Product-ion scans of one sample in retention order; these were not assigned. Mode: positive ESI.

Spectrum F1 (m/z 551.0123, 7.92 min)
95.014 / 29, 133.085 / 45, 133.986 / 15, 177.115 / 40, 178.117 / 26, 214.005 / 14, 219.180 / 17, 227.129 / 18
269.245 / 22, 275.891 / 27, 297.283 / 28, 303.074 / 22, 310.268 / 17, 311.294 / 100, 327.234 / 22, 357.889 / 14
385.327 / 17, 509.986 / 22, 527.997 / 77, 529.489 / 22, 529.988 / 31, 534.394 / 23, 535.416 / 30, 536.986 / 51
537.425 / 27, 537.508 / 15, 537.990 / 28, 548.394 / 8, 549.387 / 9

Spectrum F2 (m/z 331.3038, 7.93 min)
117.074 / 17, 160.123 / 25, 164.926 / 20, 247.875 / 37, 280.847 / 14, 290.866 / 5, 313.293 / 78, 331.305 / 100

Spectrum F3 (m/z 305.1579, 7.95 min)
113.059 / 8, 150.071 / 2, 244.289 / 2, 263.889 / 18, 281.904 / 5, 287.163 / 2, 305.158 / 100

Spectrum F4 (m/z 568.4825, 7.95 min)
85.103 / 38, 89.060 / 20, 115.073 / 28, 133.088 / 23, 140.070 / 35, 177.113 / 16, 191.129 / 18, 210.020 / 25
240.153 / 18, 263.193 / 23, 267.006 / 39, 283.262 / 21, 302.295 / 21, 311.297 / 20, 315.318 / 21, 322.865 / 18
324.846 / 17, 366.297 / 17, 369.199 / 18, 401.148 / 18, 413.322 / 16, 421.307 / 23, 431.294 / 26, 457.260 / 17
470.687 / 24, 521.277 / 23, 524.790 / 27, 529.054 / 31, 547.338 / 18, 551.447 / 35, 551.482 / 19, 552.468 / 27
553.424 / 16, 565.380 / 18, 566.841 / 33, 568.489 / 100

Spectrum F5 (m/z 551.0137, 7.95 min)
89.061 / 47, 95.013 / 89, 133.081 / 61, 133.981 / 74, 239.148 / 35, 246.927 / 39, 268.839 / 44, 269.290 / 63
283.236 / 77, 286.184 / 34, 299.937 / 47, 311.286 / 34, 313.302 / 72, 317.763 / 24, 323.137 / 34, 340.928 / 41
372.099 / 61, 377.204 / 34, 379.170 / 66, 379.356 / 58, 380.829 / 43, 392.780 / 37, 413.269 / 49, 450.234 / 60
509.709 / 49, 517.283 / 57, 528.147 / 44, 528.490 / 100, 534.211 / 54, 536.996 / 68, 537.500 / 84, 537.990 / 39
539.521 / 43, 548.411 / 28, 548.587 / 64, 549.366 / 53

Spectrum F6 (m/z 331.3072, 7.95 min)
95.016 / 12, 101.045 / 16, 117.074 / 14, 180.915 / 12, 247.972 / 16, 251.190 / 8, 286.809 / 4, 299.235 / 13
308.915 / 9, 308.991 / 10, 313.287 / 23, 313.886 / 9, 329.197 / 17, 331.306 / 100

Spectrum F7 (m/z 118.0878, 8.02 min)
118.087 / 100

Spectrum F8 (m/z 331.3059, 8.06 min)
95.015 / 82, 153.095 / 72, 180.097 / 17, 191.051 / 100, 304.825 / 81, 313.296 / 62, 314.350 / 84, 327.885 / 59

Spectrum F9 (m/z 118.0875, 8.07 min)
118.087 / 100

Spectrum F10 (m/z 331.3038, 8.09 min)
115.058 / 17, 149.096 / 11, 162.910 / 10, 240.258 / 11, 254.834 / 18, 266.899 / 19, 284.820 / 15, 313.290 / 31
329.189 / 29, 331.304 / 100

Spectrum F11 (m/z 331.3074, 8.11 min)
81.004 / 9, 117.074 / 21, 125.133 / 12, 139.157 / 10, 272.888 / 8, 282.883 / 10, 284.833 / 10, 300.919 / 11
302.827 / 9, 308.909 / 7, 329.195 / 21, 331.304 / 100

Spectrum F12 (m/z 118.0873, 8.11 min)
108.623 / 3, 118.086 / 100

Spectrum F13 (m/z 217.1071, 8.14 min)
191.163 / 10, 217.106 / 100

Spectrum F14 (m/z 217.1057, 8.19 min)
80.949 / 23, 81.393 / 11, 87.045 / 21, 217.105 / 100

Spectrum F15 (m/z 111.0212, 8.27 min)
100.016 / 89, 106.013 / 70, 109.021 / 100

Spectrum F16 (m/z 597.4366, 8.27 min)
85.103 / 2, 142.935 / 6, 162.912 / 6, 169.960 / 5, 174.074 / 2, 175.132 / 7, 177.116 / 9, 177.149 / 10
183.004 / 5, 184.889 / 7, 185.974 / 10, 251.051 / 6, 255.233 / 12, 268.228 / 5, 285.276 / 2, 310.315 / 7
311.301 / 4, 361.218 / 5, 365.780 / 6, 371.116 / 10, 377.215 / 11, 400.243 / 5, 429.094 / 2, 463.254 / 13
494.682 / 5, 553.419 / 7, 557.414 / 7, 559.325 / 6, 579.468 / 3, 581.429 / 5, 594.768 / 3, 597.430 / 100

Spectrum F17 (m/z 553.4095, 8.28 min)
133.973 / 17, 199.161 / 21, 201.885 / 21, 226.918 / 22, 233.131 / 26, 256.966 / 18, 308.992 / 18, 320.844 / 19
321.868 / 15, 339.945 / 17, 344.804 / 17, 347.204 / 20, 402.758 / 16, 411.932 / 24, 471.332 / 15, 518.662 / 16
527.994 / 42, 528.135 / 21, 528.484 / 16, 528.980 / 20, 529.974 / 28, 537.002 / 28, 537.999 / 44, 539.501 / 23
540.555 / 15, 548.998 / 20, 550.442 / 16, 551.465 / 18, 551.638 / 19, 553.406 / 100

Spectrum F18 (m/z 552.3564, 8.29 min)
97.054 / 10, 99.078 / 12, 115.959 / 9, 199.169 / 7, 200.172 / 10, 227.200 / 36, 228.202 / 33, 239.044 / 7
289.173 / 9, 295.910 / 11, 311.298 / 7, 338.322 / 9, 341.930 / 6, 342.917 / 8, 410.970 / 7, 436.950 / 8
468.942 / 8, 473.964 / 11, 479.008 / 12, 480.992 / 9, 537.002 / 27, 538.011 / 11, 538.485 / 12, 549.506 / 7
549.925 / 10, 552.356 / 100

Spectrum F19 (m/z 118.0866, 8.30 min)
112.969 / 11, 118.087 / 100

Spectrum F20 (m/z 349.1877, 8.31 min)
149.100 / 13, 184.884 / 8, 203.901 / 3, 267.123 / 9, 271.254 / 14, 305.081 / 6, 331.300 / 36, 331.326 / 16
332.786 / 15, 339.122 / 3, 347.236 / 8, 349.184 / 100

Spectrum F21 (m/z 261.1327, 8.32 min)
138.104 / 5, 211.894 / 5, 238.920 / 4, 243.890 / 4, 243.920 / 4, 261.131 / 100

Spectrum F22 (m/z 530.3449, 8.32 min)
183.179 / 9, 199.180 / 8, 215.034 / 5, 227.198 / 34, 231.121 / 5, 243.192 / 7, 249.188 / 6, 284.811 / 6
286.250 / 7, 309.189 / 10, 349.812 / 5, 371.180 / 2, 372.690 / 9, 397.263 / 6, 399.305 / 9, 430.742 / 9
447.865 / 6, 463.681 / 8, 468.941 / 3, 499.416 / 9, 506.360 / 7, 522.855 / 2, 527.321 / 3, 527.390 / 10
527.821 / 2, 528.394 / 6, 530.342 / 100

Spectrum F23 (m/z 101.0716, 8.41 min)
101.071 / 100, 101.090 / 14, 101.127 / 4

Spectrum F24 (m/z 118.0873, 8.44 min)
97.952 / 19, 118.086 / 100

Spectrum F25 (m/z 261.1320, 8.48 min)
204.105 / 3, 217.072 / 4, 259.145 / 4, 259.165 / 3, 261.132 / 100

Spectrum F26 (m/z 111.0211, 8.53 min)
88.002 / 100, 97.011 / 81, 104.871 / 57, 106.012 / 66

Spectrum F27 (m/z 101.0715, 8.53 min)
101.070 / 100, 101.288 / 3

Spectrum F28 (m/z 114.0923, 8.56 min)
102.011 / 12, 114.091 / 100

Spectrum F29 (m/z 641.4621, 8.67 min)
133.083 / 5, 139.144 / 2, 148.113 / 4, 149.046 / 3, 153.136 / 4, 175.131 / 3, 201.076 / 4, 227.156 / 3
243.120 / 2, 275.202 / 4, 284.815 / 2, 285.820 / 4, 308.266 / 3, 311.302 / 4, 326.222 / 4, 333.186 / 3
337.323 / 2, 340.891 / 3, 388.112 / 2, 412.795 / 2, 472.984 / 3, 476.155 / 3, 478.945 / 4, 539.440 / 2
569.457 / 2, 575.474 / 2, 587.538 / 3, 594.403 / 3, 636.307 / 2, 639.458 / 3, 639.522 / 3, 641.461 / 100

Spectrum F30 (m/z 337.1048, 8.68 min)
212.198 / 23, 226.220 / 4, 226.247 / 7, 290.887 / 11, 337.103 / 100

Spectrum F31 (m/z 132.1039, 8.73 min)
86.096 / 4, 110.959 / 8, 115.962 / 9, 116.970 / 9, 120.023 / 19, 120.966 / 13, 132.101 / 100

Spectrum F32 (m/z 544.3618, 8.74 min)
183.174 / 19, 199.168 / 7, 209.133 / 27, 227.206 / 35, 227.252 / 15, 228.203 / 15, 240.917 / 11, 241.218 / 16
244.113 / 19, 266.854 / 25, 290.838 / 23, 331.117 / 5, 385.370 / 13, 504.813 / 17, 522.995 / 16, 544.363 / 100

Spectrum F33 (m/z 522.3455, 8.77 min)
132.983 / 27, 190.903 / 100, 194.197 / 33, 208.910 / 43, 306.221 / 44, 308.837 / 33, 316.753 / 23, 339.298 / 37
462.301 / 58, 466.690 / 15, 479.995 / 8, 495.835 / 47, 507.469 / 31, 520.608 / 32, 522.343 / 88

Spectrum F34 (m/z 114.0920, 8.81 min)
113.034 / 17, 114.065 / 14, 114.093 / 100, 114.119 / 12

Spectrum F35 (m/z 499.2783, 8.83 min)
178.056 / 5, 190.901 / 11, 242.844 / 5, 265.074 / 7, 282.971 / 9, 284.809 / 5, 285.815 / 5, 309.111 / 6
391.161 / 5, 435.412 / 6, 465.408 / 6, 466.430 / 7, 480.204 / 5, 494.414 / 5, 499.282 / 100

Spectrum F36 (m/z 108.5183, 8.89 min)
107.967 / 62, 108.055 / 100

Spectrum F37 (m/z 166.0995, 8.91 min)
124.088 / 82, 166.098 / 100

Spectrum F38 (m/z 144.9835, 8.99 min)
103.953 / 14, 121.967 / 100, 144.981 / 98

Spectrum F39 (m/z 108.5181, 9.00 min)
99.514 / 100

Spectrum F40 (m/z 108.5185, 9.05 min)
108.059 / 61, 108.083 / 100, 108.285 / 25

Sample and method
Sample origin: Homo sapiens
Instrument: maXis
Preparation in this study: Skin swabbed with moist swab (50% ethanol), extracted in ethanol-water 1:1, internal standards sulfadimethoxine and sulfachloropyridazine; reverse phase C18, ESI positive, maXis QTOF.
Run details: clinical group: healthy; extract: ethanol-water 1:1; method: C18 reverse phase, ESI positive, maXis; material: facial skin swab
Study: Shiseido skin samples
Repository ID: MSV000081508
